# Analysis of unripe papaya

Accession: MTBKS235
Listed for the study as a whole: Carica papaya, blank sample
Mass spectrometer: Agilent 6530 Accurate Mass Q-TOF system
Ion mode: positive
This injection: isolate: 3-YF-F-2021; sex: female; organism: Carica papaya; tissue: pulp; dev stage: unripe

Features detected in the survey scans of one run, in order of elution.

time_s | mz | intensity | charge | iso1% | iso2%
1022 | 531.344 | 1.9e3 | - | - | -
1024 | 256.187 | 1.5e3 | - | - | -
1025 | 158.001 | 1.5e3 | - | - | -
1025 | 313.136 | 1.3e3 | - | - | -
1026 | 158.965 | 3.1e3 | - | - | -
1026 | 252.087 | 1.3e3 | - | - | -
1027 | 143.001 | 2.3e3 | - | - | -
1027 | 111.009 | 1.7e3 | - | - | -
1028 | 223.991 | 1.5e3 | - | - | -
1028 | 125.989 | 3.3e3 | - | - | -
1031 | 111.012 | 1.7e3 | - | - | -
1031 | 140.953 | 1.3e3 | - | - | -
1032 | 223.989 | 1.6e3 | - | - | -
1032 | 520.329 | 3.5e3 | 1 | 30 | -
1032 | 168.050 | 2.7e3 | 1 | 21 | -
1033 | 97.969 | 1.7e3 | - | - | -
1034 | 384.203 | 1.7e3 | - | - | -
1034 | 491.347 | 1.4e3 | - | - | -
1035 | 246.178 | 1.3e3 | - | - | -
1036 | 302.184 | 1.3e3 | 2 | 32 | -
1036 | 223.991 | 1.6e3 | - | - | -
1038 | 112.007 | 1.9e3 | - | - | -
1039 | 223.988 | 1.8e3 | - | - | -
1039 | 130.965 | 1.3e3 | - | - | -
1040 | 128.025 | 1.3e3 | - | - | -
1041 | 400.125 | 1.6e3 | - | - | -
1041 | 111.010 | 1.8e3 | - | - | -
1042 | 400.121 | 1.4e3 | - | - | -
1042 | 355.260 | 2.1e3 | 1 | 31 | -
1043 | 355.256 | 1.7e3 | - | - | -
1044 | 143.001 | 2.4e3 | - | - | -
1044 | 158.965 | 3.2e3 | - | - | -
1045 | 140.955 | 1.3e3 | - | - | -
1045 | 103.956 | 1.3e3 | - | - | -
1046 | 122.964 | 1.9e3 | - | - | -
1046 | 125.987 | 2.8e3 | - | - | -
1046 | 149.953 | 1.8e3 | - | - | -
1046 | 182.967 | 1.3e3 | - | - | -
1048 | 239.682 | 1.5e3 | - | - | -
1049 | 564.356 | 2.2e3 | - | - | -
1050 | 158.965 | 3.0e3 | - | - | -
1050 | 223.987 | 2.0e3 | - | - | -
1051 | 152.040 | 1.4e3 | - | - | -
1051 | 149.952 | 2.0e3 | - | - | -
1052 | 128.024 | 1.4e3 | - | - | -
1052 | 182.972 | 1.3e3 | - | - | -
1054 | 112.007 | 2.0e3 | - | - | -
1054 | 103.956 | 1.3e3 | - | - | -
1054 | 374.147 | 1.7e3 | - | - | -
1055 | 198.939 | 1.3e3 | - | - | -
1056 | 140.953 | 1.3e3 | - | - | -
1056 | 168.048 | 2.3e3 | - | - | -
1057 | 374.142 | 3.6e3 | - | - | -
1058 | 476.350 | 2.7e3 | 1 | 19 | -
1058 | 158.963 | 2.8e3 | - | - | -
1059 | 149.952 | 2.0e3 | - | - | -
1059 | 168.051 | 2.4e3 | - | - | -
1059 | 143.002 | 2.7e3 | - | - | -
1062 | 182.969 | 1.8e3 | - | - | -
1063 | 608.385 | 1.5e3 | - | - | -
1063 | 158.002 | 1.8e3 | - | - | -
1063 | 325.220 | 2.7e3 | 1 | 27 | -
1063 | 168.053 | 2.2e3 | - | - | -
1064 | 475.350 | 2.0e3 | - | - | -
1064 | 238.181 | 3.4e3 | - | - | -
1064 | 223.991 | 1.7e3 | - | - | -
1065 | 112.010 | 1.4e3 | - | - | -
1065 | 158.966 | 3.0e3 | - | - | -
1065 | 325.222 | 2.8e3 | 1 | 22 | -
1066 | 223.987 | 1.9e3 | - | - | -
1067 | 302.184 | 2.0e3 | - | - | -
1067 | 922.010 | 2.2e3 | 1 | 34 | -
1067 | 111.008 | 1.7e3 | - | - | -
1068 | 311.690 | 1.3e3 | - | - | -
1068 | 158.004 | 1.5e3 | - | - | -
1069 | 182.970 | 1.3e3 | - | - | -
1069 | 311.192 | 2.9e3 | 2 | 39 | -
1070 | 149.045 | 3.8e3 | - | - | -
1070 | 223.988 | 1.5e3 | - | - | -
1070 | 232.117 | 1.9e3 | - | - | -
1071 | 238.179 | 1.9e3 | - | - | -
1074 | 127.025 | 3.8e3 | - | - | -
1074 | 158.963 | 2.4e3 | - | - | -
1075 | 140.954 | 1.3e3 | - | - | -
1075 | 143.001 | 2.4e3 | - | - | -
1076 | 198.940 | 1.3e3 | - | - | -
1076 | 158.002 | 1.5e3 | - | - | -
1076 | 550.323 | 1.5e3 | 1 | 31 | -
1078 | 223.989 | 1.9e3 | - | - | -
1079 | 212.163 | 1.3e3 | - | - | -
1080 | 125.986 | 3.5e3 | - | - | -
1080 | 223.991 | 1.5e3 | - | - | -
1081 | 231.050 | 1.3e3 | - | - | -
1081 | 379.094 | 3.0e3 | - | - | -
1081 | 143.003 | 2.5e3 | - | - | -
1081 | 395.072 | 2.4e3 | - | - | -
1082 | 172.132 | 1.3e3 | - | - | -
1086 | 223.990 | 1.7e3 | - | - | -
1087 | 128.024 | 1.5e3 | - | - | -
1088 | 143.000 | 2.2e3 | - | - | -
1088 | 248.191 | 1.3e3 | - | - | -
1088 | 140.956 | 1.3e3 | - | - | -
1089 | 168.052 | 2.3e3 | - | - | -
1091 | 111.010 | 2.1e3 | - | - | -
1091 | 245.170 | 2.3e3 | 2 | 31 | -
1091 | 143.002 | 2.2e3 | - | - | -
1092 | 396.187 | 1.5e3 | - | - | -
1092 | 198.940 | 1.3e3 | - | - | -
1093 | 223.987 | 1.7e3 | - | - | -
1094 | 125.986 | 3.1e3 | - | - | -
1095 | 149.952 | 1.6e3 | - | - | -
1095 | 223.990 | 1.6e3 | - | - | -
1097 | 151.949 | 1.4e3 | - | - | -
1098 | 143.000 | 2.0e3 | - | - | -
1099 | 112.007 | 1.8e3 | - | - | -
1100 | 223.987 | 1.8e3 | - | - | -
1101 | 149.954 | 1.3e3 | - | - | -
1102 | 143.001 | 2.3e3 | - | - | -
1102 | 198.940 | 1.5e3 | - | - | -
1102 | 239.687 | 2.1e3 | - | - | -
1103 | 478.373 | 2.3e3 | - | - | -
1103 | 478.368 | 2.4e3 | - | - | -
1104 | 168.050 | 2.8e3 | - | - | -
1104 | 396.185 | 3.9e3 | 1 | 23 | -
1107 | 182.967 | 1.3e3 | - | - | -
1108 | 223.989 | 1.6e3 | - | - | -
1109 | 163.132 | 1.6e3 | - | - | -
1110 | 158.002 | 1.6e3 | - | - | -
1110 | 369.272 | 1.3e3 | - | - | -
1111 | 252.189 | 1.9e3 | - | - | -
1111 | 355.179 | 1.8e3 | - | - | -
1114 | 270.206 | 1.7e3 | - | - | -
1115 | 163.133 | 1.4e3 | - | - | -
1116 | 182.972 | 1.4e3 | - | - | -
1117 | 457.120 | 2.0e3 | - | - | -
1119 | 140.956 | 1.3e3 | - | - | -
1119 | 369.274 | 1.6e3 | 1 | 33 | -
1120 | 223.988 | 1.6e3 | - | - | -
1120 | 112.007 | 1.9e3 | - | - | -
1121 | 152.037 | 1.4e3 | - | - | -
1123 | 311.190 | 2.1e3 | - | - | -
1124 | 103.956 | 1.3e3 | - | - | -
1124 | 168.050 | 2.8e3 | - | - | -
1124 | 329.156 | 2.1e3 | - | - | -
1124 | 145.122 | 1.9e3 | - | - | -
1124 | 329.159 | 2.5e3 | - | - | -
1124 | 163.134 | 1.7e3 | - | - | -
1124 | 345.131 | 1.4e3 | - | - | -
1125 | 324.200 | 2.4e3 | - | - | -
1125 | 182.967 | 1.5e3 | - | - | -
1125 | 151.950 | 1.3e3 | - | - | -
1125 | 223.987 | 1.6e3 | - | - | -
1128 | 122.963 | 1.8e3 | - | - | -
1128 | 182.971 | 1.4e3 | - | - | -
1131 | 183.191 | 2.0e3 | - | - | -
1133 | 183.194 | 1.7e3 | - | - | -
1134 | 182.972 | 1.3e3 | - | - | -
1134 | 158.003 | 1.4e3 | - | - | -
1134 | 207.157 | 1.3e3 | - | - | -
1136 | 97.969 | 1.5e3 | - | - | -
1136 | 183.195 | 1.6e3 | - | - | -
1139 | 207.161 | 1.3e3 | - | - | -
1141 | 223.989 | 2.0e3 | - | - | -
1141 | 404.261 | 1.9e3 | - | - | -
1144 | 158.002 | 1.7e3 | - | - | -
1144 | 142.998 | 2.0e3 | - | - | -
1145 | 212.164 | 1.3e3 | - | - | -
1145 | 223.987 | 1.6e3 | - | - | -
1150 | 158.964 | 2.3e3 | - | - | -
1150 | 149.952 | 1.8e3 | - | - | -
1151 | 223.989 | 1.9e3 | - | - | -
1153 | 168.050 | 2.7e3 | - | - | -
1153 | 158.001 | 1.4e3 | - | - | -
1154 | 182.189 | 1.4e3 | - | - | -
1156 | 158.005 | 1.4e3 | - | - | -
1157 | 383.263 | 1.5e3 | - | - | -
1158 | 182.968 | 1.3e3 | - | - | -
1160 | 158.966 | 2.2e3 | - | - | -
1160 | 122.964 | 1.7e3 | - | - | -
1160 | 97.969 | 1.6e3 | - | - | -
1162 | 122.967 | 1.3e3 | - | - | -
1164 | 121.051 | 2.8e3 | - | - | -
1165 | 217.108 | 1.4e3 | - | - | -
1166 | 158.964 | 2.1e3 | - | - | -
1170 | 182.970 | 1.4e3 | - | - | -
1170 | 168.049 | 2.4e3 | - | - | -
1171 | 182.973 | 1.5e3 | - | - | -
1172 | 158.966 | 2.2e3 | - | - | -
1174 | 509.357 | 1.3e3 | - | - | -
1175 | 108.074 | 1.4e3 | - | - | -
1175 | 111.010 | 2.1e3 | - | - | -
1175 | 128.025 | 1.4e3 | - | - | -
1175 | 168.051 | 3.1e3 | - | - | -
1176 | 158.003 | 1.4e3 | - | - | -
1177 | 185.115 | 3.1e3 | - | - | -
1178 | 223.989 | 1.8e3 | - | - | -
1178 | 158.966 | 2.0e3 | - | - | -
1178 | 197.118 | 2.0e3 | - | - | -
1179 | 197.115 | 1.9e3 | - | - | -
1179 | 108.074 | 1.6e3 | - | - | -
1181 | 410.204 | 1.4e3 | - | - | -
1184 | 158.001 | 1.3e3 | - | - | -
1185 | 355.095 | 1.4e3 | - | - | -
1186 | 128.024 | 1.3e3 | - | - | -
1189 | 180.161 | 1.5e3 | - | - | -
1189 | 149.952 | 1.4e3 | - | - | -
1189 | 152.037 | 1.4e3 | - | - | -
1190 | 180.158 | 1.7e3 | - | - | -
1190 | 103.955 | 1.3e3 | - | - | -
1190 | 112.007 | 1.9e3 | - | - | -
1191 | 182.972 | 1.3e3 | - | - | -
1192 | 122.964 | 1.6e3 | - | - | -
1193 | 182.966 | 1.3e3 | - | - | -
1193 | 129.050 | 1.4e3 | - | - | -
1194 | 158.002 | 1.3e3 | - | - | -
1194 | 111.010 | 1.8e3 | - | - | -
1195 | 158.964 | 2.4e3 | - | - | -
1198 | 168.050 | 2.8e3 | - | - | -
1200 | 111.012 | 1.5e3 | - | - | -
1202 | 182.967 | 1.4e3 | - | - | -
1202 | 125.986 | 3.8e3 | - | - | -
1202 | 149.952 | 1.7e3 | - | - | -
1206 | 309.225 | 2.6e3 | - | - | -
1208 | 198.939 | 1.4e3 | - | - | -
1208 | 223.988 | 1.8e3 | - | - | -
1208 | 182.968 | 1.3e3 | - | - | -
1209 | 143.001 | 2.3e3 | - | - | -
1209 | 224.183 | 2.3e3 | - | - | -
1211 | 158.001 | 1.4e3 | - | - | -
1211 | 359.044 | 2.3e3 | 1 | 29 | 58
1211 | 182.967 | 1.6e3 | - | - | -
1213 | 182.971 | 1.4e3 | - | - | -
1214 | 158.967 | 2.0e3 | - | - | -
1214 | 152.036 | 1.4e3 | - | - | -
1215 | 223.991 | 1.5e3 | - | - | -
1216 | 223.987 | 1.9e3 | - | - | -
1218 | 158.964 | 2.1e3 | - | - | -
1218 | 129.051 | 2.1e3 | - | - | -
1219 | 158.966 | 1.9e3 | - | - | -
1221 | 129.053 | 2.1e3 | - | - | -
1224 | 128.023 | 1.4e3 | - | - | -
1224 | 129.050 | 1.5e3 | - | - | -
1226 | 182.966 | 1.6e3 | - | - | -
1228 | 183.077 | 2.6e3 | - | - | -
1231 | 168.049 | 2.5e3 | - | - | -
1231 | 122.963 | 1.6e3 | - | - | -
1232 | 223.988 | 2.1e3 | - | - | -
1233 | 143.001 | 2.1e3 | - | - | -
1235 | 182.966 | 1.5e3 | - | - | -
1236 | 223.987 | 2.0e3 | - | - | -
1237 | 112.006 | 2.1e3 | - | - | -
1239 | 184.112 | 1.3e3 | - | - | -
1240 | 107.064 | 1.9e3 | - | - | -
1240 | 112.000 | 1.6e3 | - | - | -
1240 | 89.053 | 1.7e3 | - | - | -
1240 | 182.956 | 1.4e3 | - | - | -
1241 | 111.002 | 1.9e3 | - | - | -
1241 | 84.952 | 2.5e3 | - | - | -
1242 | 127.013 | 3.4e3 | - | - | -
1242 | 125.978 | 3.1e3 | - | - | -
1242 | 183.085 | 3.5e3 | - | - | -
1242 | 107.062 | 1.7e3 | - | - | -
1242 | 121.051 | 1.3e3 | - | - | -
1243 | 142.989 | 2.0e3 | - | - | -
1244 | 97.960 | 1.5e3 | - | - | -
1247 | 143.000 | 2.4e3 | - | - | -
1247 | 153.032 | 1.3e3 | - | - | -
1247 | 158.001 | 1.3e3 | - | - | -
1248 | 111.010 | 1.9e3 | - | - | -
1249 | 149.951 | 1.8e3 | - | - | -
1249 | 182.967 | 1.4e3 | - | - | -
1251 | 107.070 | 1.9e3 | - | - | -
1252 | 158.966 | 2.0e3 | - | - | -
1253 | 182.967 | 1.5e3 | - | - | -
1255 | 342.261 | 3.2e3 | 1 | 21 | -
1256 | 603.360 | 3.4e3 | 1 | 39 | -
1256 | 302.185 | 3.2e3 | 2 | 43 | -
1257 | 604.360 | 1.4e3 | - | - | -
1258 | 128.023 | 1.3e3 | - | - | -
1258 | 161.095 | 1.7e3 | - | - | -
1261 | 223.987 | 1.8e3 | - | - | -
1262 | 122.963 | 1.5e3 | - | - | -
1265 | 112.006 | 1.8e3 | - | - | -
1267 | 187.223 | 2.3e3 | - | - | -
1267 | 182.970 | 1.3e3 | - | - | -
1269 | 149.951 | 1.3e3 | - | - | -
1274 | 182.968 | 1.3e3 | - | - | -
1275 | 158.969 | 1.6e3 | - | - | -
1278 | 182.972 | 1.6e3 | - | - | -
1278 | 122.963 | 1.6e3 | - | - | -
1279 | 158.965 | 1.9e3 | - | - | -
1282 | 182.967 | 1.4e3 | - | - | -
1283 | 125.986 | 4.0e3 | - | - | -
1283 | 143.000 | 2.5e3 | - | - | -
1284 | 149.952 | 1.3e3 | - | - | -
1285 | 182.973 | 1.4e3 | - | - | -
1286 | 198.940 | 1.3e3 | - | - | -
1287 | 168.049 | 3.0e3 | - | - | -
1287 | 158.966 | 1.9e3 | - | - | -
1290 | 182.972 | 1.3e3 | - | - | -
1291 | 375.057 | 1.3e3 | - | - | -
1291 | 373.060 | 2.2e3 | - | - | -
1292 | 112.006 | 2.1e3 | - | - | -
1294 | 158.967 | 1.7e3 | - | - | -
1296 | 163.074 | 1.7e3 | - | - | -
1296 | 158.965 | 1.6e3 | - | - | -
1296 | 103.955 | 1.4e3 | - | - | -
1296 | 223.987 | 2.1e3 | - | - | -
1299 | 171.147 | 1.9e3 | - | - | -
1302 | 230.175 | 1.4e3 | - | - | -
1302 | 182.969 | 1.3e3 | - | - | -
1303 | 223.988 | 2.0e3 | - | - | -
1303 | 158.966 | 1.9e3 | - | - | -
1306 | 182.965 | 1.5e3 | - | - | -
1313 | 182.967 | 1.5e3 | - | - | -
1314 | 198.940 | 1.3e3 | - | - | -
1315 | 149.952 | 1.6e3 | - | - | -
1318 | 216.194 | 1.9e3 | - | - | -
1319 | 97.968 | 1.6e3 | - | - | -
1320 | 158.963 | 1.4e3 | - | - | -
1321 | 107.070 | 1.6e3 | - | - | -
1321 | 111.041 | 2.0e3 | - | - | -
1322 | 189.203 | 1.5e3 | - | - | -
1322 | 158.967 | 1.8e3 | - | - | -
1324 | 115.075 | 1.6e3 | - | - | -
1325 | 111.043 | 3.1e3 | - | - | -
1326 | 112.006 | 1.7e3 | - | - | -
1328 | 239.130 | 1.4e3 | - | - | -
1330 | 182.967 | 1.5e3 | - | - | -
1333 | 111.009 | 2.2e3 | - | - | -
1333 | 182.966 | 1.5e3 | - | - | -
1334 | 175.099 | 1.7e3 | - | - | -
1336 | 198.939 | 1.5e3 | - | - | -
1337 | 158.966 | 1.5e3 | - | - | -
1337 | 175.096 | 1.3e3 | - | - | -
1340 | 123.044 | 1.3e3 | - | - | -
1340 | 233.173 | 2.2e3 | - | - | -
1342 | 239.129 | 1.4e3 | - | - | -
1342 | 163.074 | 1.5e3 | - | - | -
1344 | 163.077 | 1.6e3 | - | - | -
1345 | 149.952 | 1.4e3 | - | - | -
1346 | 97.967 | 1.3e3 | - | - | -
1346 | 112.008 | 1.7e3 | - | - | -
1348 | 223.989 | 2.2e3 | - | - | -
1349 | 163.130 | 3.6e3 | - | - | -
1349 | 143.004 | 1.9e3 | - | - | -
1350 | 158.968 | 1.7e3 | - | - | -
1351 | 143.000 | 2.2e3 | - | - | -
1353 | 158.965 | 1.5e3 | - | - | -
1354 | 239.128 | 1.7e3 | - | - | -
1355 | 158.969 | 1.7e3 | - | - | -
1355 | 239.134 | 1.6e3 | - | - | -
1357 | 122.963 | 1.5e3 | - | - | -
1357 | 112.007 | 2.0e3 | - | - | -
1360 | 128.023 | 1.5e3 | - | - | -
1360 | 219.175 | 1.5e3 | - | - | -
1362 | 219.173 | 1.4e3 | - | - | -
1363 | 143.001 | 2.5e3 | - | - | -
1363 | 97.969 | 1.5e3 | - | - | -
1365 | 182.965 | 1.4e3 | - | - | -
1366 | 158.968 | 1.7e3 | - | - | -
1366 | 239.130 | 1.7e3 | - | - | -
1368 | 239.129 | 1.9e3 | - | - | -
1372 | 223.990 | 1.8e3 | - | - | -
1373 | 103.956 | 1.3e3 | - | - | -
1373 | 492.333 | 2.2e3 | - | - | -
1375 | 239.128 | 2.1e3 | - | - | -
1376 | 128.025 | 1.3e3 | - | - | -
1377 | 141.962 | 3.9e3 | - | - | -
1377 | 143.004 | 1.8e3 | - | - | -
1377 | 239.127 | 2.0e3 | - | - | -
1378 | 163.136 | 3.8e3 | - | - | -
1378 | 112.009 | 1.6e3 | - | - | -
1379 | 198.939 | 1.5e3 | - | - | -
1383 | 348.272 | 1.7e3 | - | - | -
1383 | 122.963 | 1.3e3 | - | - | -
1385 | 223.987 | 1.8e3 | - | - | -
1386 | 158.966 | 1.6e3 | - | - | -
1386 | 239.127 | 2.3e3 | - | - | -
1386 | 219.173 | 2.2e3 | - | - | -
1387 | 111.010 | 1.9e3 | - | - | -
1388 | 182.970 | 1.3e3 | - | - | -
1388 | 127.026 | 3.5e3 | - | - | -
1389 | 112.006 | 2.0e3 | - | - | -
1391 | 97.971 | 1.5e3 | - | - | -
1393 | 182.969 | 1.4e3 | - | - | -
1397 | 111.008 | 1.4e3 | - | - | -
1399 | 107.070 | 1.4e3 | - | - | -
1400 | 198.940 | 1.4e3 | - | - | -
1401 | 214.179 | 2.3e3 | - | - | -
1401 | 158.967 | 1.5e3 | - | - | -
1402 | 223.987 | 2.2e3 | - | - | -
1406 | 182.968 | 1.6e3 | - | - | -
1406 | 103.955 | 1.3e3 | - | - | -
1406 | 149.951 | 1.3e3 | - | - | -
1408 | 182.969 | 1.5e3 | - | - | -
1410 | 143.000 | 2.3e3 | - | - | -
1410 | 115.111 | 4.0e3 | 1 | 16 | -
1410 | 173.152 | 1.5e3 | - | - | -
1412 | 128.023 | 1.3e3 | - | - | -
